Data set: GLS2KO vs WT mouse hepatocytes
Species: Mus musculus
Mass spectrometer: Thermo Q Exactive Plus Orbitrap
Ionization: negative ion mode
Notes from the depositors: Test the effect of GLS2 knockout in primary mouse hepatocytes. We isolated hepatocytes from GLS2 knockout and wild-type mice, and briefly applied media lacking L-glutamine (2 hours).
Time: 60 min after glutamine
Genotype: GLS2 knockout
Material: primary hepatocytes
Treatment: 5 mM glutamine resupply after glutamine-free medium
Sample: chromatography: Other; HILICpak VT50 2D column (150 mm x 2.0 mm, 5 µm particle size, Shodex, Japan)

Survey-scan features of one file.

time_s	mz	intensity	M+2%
424	812.7040	6.0e4	-
424	822.7326	5.7e4	-
424	162.0421	5.3e4	-
424	688.7548	5.0e4	-
424	756.7436	4.4e4	-
424	501.8561	4.3e4	-
424	746.7127	4.0e4	-
424	715.7378	4.0e4	-
424	766.7726	3.8e4	-
424	814.7015	3.6e4	-
424	725.7658	3.2e4	-
424	241.9321	3.2e4	-
424	870.6642	3.0e4	-
424	810.7076	2.9e4	-
424	112.9687	1.4e5	-
424	103.0640	6.4e4	-
424	752.7497	5.9e4	-
424	719.7542	3.3e4	-
425	560.8094	2.2e5	-
425	113.5706	1.0e5	-
425	112.4050	1.0e5	-
425	112.9467	7.3e4	-
425	729.7823	5.3e4	-
425	698.7838	4.8e4	-
425	730.7802	4.1e4	-
425	890.7214	3.5e4	-
425	690.7746	3.4e4	-
426	558.8124	2.2e5	-
426	772.8069	2.0e5	59
426	626.8013	1.9e5	-
426	362.7146	1.6e5	-
426	694.7898	1.6e5	94
426	762.7788	1.3e5	92
426	142.9961	1.2e5	-
426	840.7954	1.1e5	84
426	368.8723	9.6e4	-
426	832.7611	9.6e4	-
426	579.8731	9.1e4	-
426	710.8314	7.9e4	-
426	734.7967	7.4e4	-
426	709.8330	7.3e4	-
426	830.7648	6.9e4	-
426	768.7917	6.8e4	-
426	666.8073	5.3e4	-
426	700.8028	5.2e4	-
426	739.8106	5.2e4	-
426	630.7951	4.9e4	-
426	820.7352	4.9e4	-
426	691.7726	4.9e4	-
426	671.8220	4.6e4	-
426	657.7773	4.4e4	-
426	640.8236	4.3e4	-
426	802.7852	4.2e4	-
426	793.7546	4.0e4	-
426	910.7784	3.9e4	-
426	724.7678	3.7e4	-
426	836.7803	3.7e4	-
426	632.8139	3.7e4	-
426	661.7929	3.6e4	-
426	806.8003	3.6e4	-
426	708.8124	3.0e4	-
426	665.8092	3.0e4	-
426	175.0805	3.0e4	-
426	824.7294	2.9e4	-
427	706.8152	1.6e5	-
427	127.0510	1.2e5	-
427	103.0635	8.3e4	-
427	112.6927	6.5e4	-
427	249.3619	6.3e4	-
427	900.7502	4.6e4	-
427	641.8441	3.3e4	-
428	908.7814	6.7e4	-
428	191.9949	5.7e4	-
428	778.8207	4.5e4	-
428	675.8400	4.4e4	-
428	898.7528	4.3e4	-
428	670.8232	3.9e4	-
428	572.8348	3.8e4	-
428	846.8089	3.6e4	-
428	181.2220	3.5e4	-
428	807.7993	3.3e4	-
429	705.8191	5.9e4	-
429	743.8262	4.8e4	-
429	812.8131	4.7e4	-
429	676.8390	4.5e4	-
429	738.8118	4.1e4	-
429	133.0519	4.1e4	-
429	744.8248	3.9e4	-
430	112.9463	8.3e4	-
430	777.8219	3.6e4	-
430	811.8151	3.6e4	-
430	845.8111	3.1e4	-
430	68.0141	2.0e5	-
430	783.8370	6.2e4	-
430	113.2792	4.7e4	-
432	84.9907	1.0e5	-
432	113.0244	7.1e4	-
433	113.5710	1.0e5	-
433	112.9683	5.5e4	-
433	112.9607	3.8e4	-
434	360.7149	1.7e5	-
434	112.4044	1.1e5	-
434	332.9221	6.6e4	-
434	158.0472	4.3e4	-
434	180.7241	3.4e4	-
435	580.8664	2.3e5	-
435	174.0771	2.2e5	-
435	124.0074	2.1e5	-
435	748.8427	6.6e4	-
435	248.5588	6.5e4	-
435	316.3713	4.7e4	-
435	672.8609	3.0e4	-
436	106.0411	2.5e5	-
436	928.8386	1.9e5	-
436	850.8245	1.9e5	30
436	753.8570	1.5e5	-
436	787.8505	1.3e5	-
436	918.8096	1.3e5	29
436	685.8686	1.3e5	-
436	719.8615	1.2e5	-
436	821.8435	1.1e5	-
436	784.8321	8.8e4	-
436	816.8283	8.2e4	-
436	855.8392	7.7e4	-
436	536.8837	7.4e4	-
436	817.8270	7.4e4	-
436	400.9099	7.1e4	-
436	468.8969	6.6e4	-
436	680.8544	6.6e4	-
436	725.3768	5.9e4	-
436	749.8414	5.8e4	-
436	651.8732	5.7e4	-
436	889.8322	5.0e4	-
436	884.8177	4.3e4	-
436	602.8177	4.1e4	-
436	264.9343	3.9e4	-
436	754.3591	3.1e4	-
436	793.8675	7.6e4	-
436	152.9918	3.6e4	-
437	686.3701	3.0e4	-
438	112.0517	4.5e4	-
438	112.9735	3.3e4	-
440	826.8575	1.2e5	-
440	128.9595	1.0e5	-
440	249.3617	8.5e4	-
440	604.8722	6.3e4	-
440	317.5246	5.7e4	-
440	535.9597	5.7e4	-
440	923.8250	4.5e4	-
440	726.8809	4.2e4	-
440	185.9939	3.7e4	-
440	822.3449	3.3e4	-
441	264.0100	1.2e5	-
441	331.9978	1.1e5	-
441	603.9478	4.2e4	-
441	691.3844	3.4e4	-
441	671.9364	3.0e4	-
442	399.9855	1.1e5	-
442	467.9727	8.6e4	-
442	112.9694	5.8e4	-
442	113.2792	4.2e4	-
442	113.0023	1.1e5	-
443	112.9678	6.5e4	-
443	157.0519	4.7e4	-
444	113.0248	8.6e4	-
444	113.0099	2.9e4	-
445	68.0142	2.4e5	-
446	112.4049	9.3e4	-
446	113.0115	3.3e4	-
447	861.8563	5.2e4	-
448	758.8717	1.6e5	-
448	144.0315	2.9e4	-
449	112.9686	8.8e4	-
449	827.3588	3.9e4	-
449	126.7588	1.7e5	-
449	170.9443	1.5e5	-
449	248.5590	6.7e4	-
450	100.9461	1.9e5	-
450	113.5712	1.1e5	-
450	112.4045	1.1e5	-
450	118.0509	5.5e4	-
450	113.2796	4.0e4	-
450	129.0557	2.9e4	-
451	725.3772	4.6e4	-
451	158.0472	3.7e4	-
451	113.0000	2.9e4	-
452	113.0029	1.0e5	-
452	113.5705	7.4e4	-
452	157.0520	5.6e4	-
452	793.3661	5.3e4	-
452	133.0519	4.7e4	-
452	171.0677	3.5e4	-
452	759.8736	3.1e4	-
452	126.9256	3.0e4	-
453	127.0510	1.9e5	-
453	112.8633	1.3e5	-
453	130.0410	5.1e4	-
454	112.9685	9.3e4	-
454	126.8849	3.1e4	-
455	118.0509	6.1e4	-
